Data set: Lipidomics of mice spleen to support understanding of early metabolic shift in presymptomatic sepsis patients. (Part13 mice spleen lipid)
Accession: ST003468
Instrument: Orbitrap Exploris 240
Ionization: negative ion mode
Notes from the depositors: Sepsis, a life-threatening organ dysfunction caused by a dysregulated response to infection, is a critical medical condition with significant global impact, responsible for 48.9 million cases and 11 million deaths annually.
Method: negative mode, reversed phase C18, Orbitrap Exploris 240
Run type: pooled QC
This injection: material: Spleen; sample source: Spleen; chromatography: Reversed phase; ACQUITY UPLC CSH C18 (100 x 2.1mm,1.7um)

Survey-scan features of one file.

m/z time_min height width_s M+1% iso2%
1025.162 8.57 3.3e5 6 - -
1026.165 8.58 3.8e5 9 - -
812.581 8.70 3.0e6 10 50 15
1024.089 8.70 3.6e5 18 86 -
1097.954 8.70 3.3e5 17 75 -
854.061 8.70 3.3e5 14 59 -
937.182 8.71 4.9e5 9 76 84
979.113 8.73 3.1e5 10 89 -
1007.146 8.74 8.1e5 19 87 80
1037.094 8.74 4.4e5 14 77 39
242.943 8.74 3.6e5 45 - -
1026.071 8.75 8.4e5 12 90 106
567.088 8.75 8.0e5 10 52 35
968.086 8.75 5.9e5 11 85 102
521.082 8.75 5.9e5 10 47 28
1016.038 8.75 3.9e5 10 94 -
960.052 8.75 3.8e5 10 65 48
801.126 8.76 6.1e5 12 78 66
951.168 8.76 4.3e5 11 - -
978.112 8.76 3.6e5 10 - -
833.189 8.77 1.2e6 12 76 68
746.137 8.77 1.0e6 14 44 18
748.528 8.77 9.0e5 10 49 15
1018.037 8.77 5.0e5 10 75 63
843.167 8.77 3.8e5 15 66 52
947.181 8.78 1.5e6 13 83 71
896.189 8.79 5.1e5 12 73 71
922.075 8.79 3.0e5 10 93 105
869.165 8.80 1.0e6 11 75 95
815.177 8.80 3.4e5 10 75 -
891.176 8.81 4.4e5 14 - -
205.840 8.81 3.1e5 43 - -
879.194 8.82 7.1e5 11 86 68
892.176 8.82 4.4e5 14 - -
932.102 8.83 3.1e5 8 - -
221.842 8.86 3.9e5 45 - -
219.845 8.88 6.1e5 41 - -
778.560 8.88 4.7e5 10 44 12
816.576 8.88 3.0e5 10 53 19
765.526 8.88 3.0e5 11 - -
